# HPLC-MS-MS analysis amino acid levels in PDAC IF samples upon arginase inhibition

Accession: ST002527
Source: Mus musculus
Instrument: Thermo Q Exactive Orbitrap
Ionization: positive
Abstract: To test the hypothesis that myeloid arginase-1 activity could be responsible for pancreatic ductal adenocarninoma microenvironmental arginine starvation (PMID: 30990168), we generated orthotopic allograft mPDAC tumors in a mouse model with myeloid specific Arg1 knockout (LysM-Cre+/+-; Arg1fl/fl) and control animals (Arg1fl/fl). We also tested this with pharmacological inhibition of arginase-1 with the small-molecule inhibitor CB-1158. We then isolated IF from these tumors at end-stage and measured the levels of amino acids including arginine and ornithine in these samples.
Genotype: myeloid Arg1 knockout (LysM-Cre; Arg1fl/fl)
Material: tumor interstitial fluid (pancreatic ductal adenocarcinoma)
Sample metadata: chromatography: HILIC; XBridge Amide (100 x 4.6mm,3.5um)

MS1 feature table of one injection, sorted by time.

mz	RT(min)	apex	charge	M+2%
146.9802	5.28	2.2e5	-	-
212.9382	5.28	2.1e5	-	-
197.8731	5.28	2.0e5	-	-
141.9127	5.28	1.9e5	-	-
196.9644	5.28	1.3e5	-	-
215.8446	5.28	1.3e5	-	-
271.8057	5.28	1.2e5	-	-
116.8907	5.28	1.2e5	-	-
287.7794	5.28	9.7e4	-	-
273.8027	5.28	9.3e4	-	-
181.8992	5.28	7.8e4	-	-
314.7984	5.28	7.4e4	-	-
99.0552	5.28	6.0e4	-	-
255.8317	5.28	5.6e4	-	-
102.0913	5.28	5.6e4	-	-
194.8548	5.28	5.5e4	-	-
110.0600	5.28	5.5e4	-	-
123.0590	5.28	5.0e4	-	-
438.3783	5.28	4.9e4	-	-
257.8289	5.28	4.7e4	-	-
229.1989	5.28	4.4e4	-	-
156.9838	5.28	4.0e4	-	-
96.9217	5.30	9.2e5	-	-
122.0811	5.30	8.9e5	-	-
265.1310	5.30	5.6e5	-	-
81.9878	5.30	5.0e5	-	-
74.0964	5.30	3.8e5	-	-
101.0709	5.30	3.1e5	-	-
207.1238	5.30	2.1e5	-	-
98.9186	5.30	2.0e5	-	-
186.8282	5.30	1.9e5	-	-
100.0756	5.30	1.8e5	-	-
170.8541	5.30	1.4e5	-	-
188.8253	5.30	1.2e5	-	-
246.7838	5.30	1.2e5	-	-
198.0103	5.30	9.5e4	-	-
245.1148	5.30	9.1e4	-	-
172.0967	5.30	9.0e4	-	-
393.1879	5.30	8.8e4	-	-
248.1855	5.30	8.1e4	-	-
96.0443	5.30	8.0e4	-	-
306.2381	5.30	8.0e4	-	-
166.0974	5.30	6.6e4	-	-
127.1229	5.30	6.2e4	-	-
183.0613	5.30	5.9e4	-	-
230.1395	5.30	5.8e4	-	-
142.1225	5.30	5.7e4	-	-
139.1227	5.30	5.5e4	-	-
106.0862	5.30	5.5e4	-	-
143.0814	5.30	5.2e4	-	-
137.9482	5.30	5.1e4	-	-
172.1525	5.30	5.0e4	-	-
229.1407	5.30	4.7e4	-	-
444.3311	5.30	4.7e4	-	-
436.3006	5.30	4.5e4	-	-
452.3940	5.30	4.1e4	-	-
210.1961	5.30	3.9e4	-	-
250.1775	5.30	3.9e4	-	-
374.3622	5.33	6.0e5	1	-
104.0705	5.33	3.1e5	-	-
356.3517	5.33	1.8e5	-	-
372.2586	5.33	1.6e5	2	-
80.9931	5.33	1.1e5	-	-
198.1486	5.33	5.3e4	-	-
330.3363	5.35	3.2e5	-	-
460.3106	5.35	1.9e5	-	-
416.2846	5.35	1.8e5	-	-
316.3204	5.35	1.1e5	-	-
270.1907	5.35	7.9e4	-	-
328.3205	5.35	6.8e4	-	-
209.1383	5.35	4.3e4	-	-
182.0811	5.35	4.2e4	-	-
431.2392	5.37	6.7e5	-	-
299.1612	5.37	4.7e5	-	-
96.8021	5.37	3.5e5	-	-
298.3463	5.37	3.0e5	-	-
282.2788	5.37	2.7e5	-	-
288.2894	5.37	2.6e5	1	-
246.1518	5.37	2.5e5	-	-
369.2858	5.37	2.1e5	-	-
446.2942	5.37	2.1e5	-	-
402.2683	5.37	2.0e5	-	-
192.1684	5.37	2.0e5	-	-
326.3772	5.37	1.9e5	-	-
314.2168	5.37	1.9e5	-	-
386.9345	5.37	1.8e5	-	-
490.3210	5.37	1.7e5	-	-
138.0912	5.37	1.7e5	-	-
243.0989	5.37	1.6e5	-	-
101.0953	5.37	1.4e5	-	-
232.1904	5.37	1.3e5	-	-
467.2237	5.37	1.2e5	-	-
214.1799	5.37	1.1e5	-	-
423.1979	5.37	9.9e4	-	-
368.4238	5.37	9.8e4	-	-
91.0529	5.37	9.6e4	-	-
320.2941	5.37	8.3e4	-	-
298.2734	5.37	7.7e4	-	-
379.1730	5.37	5.6e4	-	-
213.1595	5.37	5.5e4	-	-
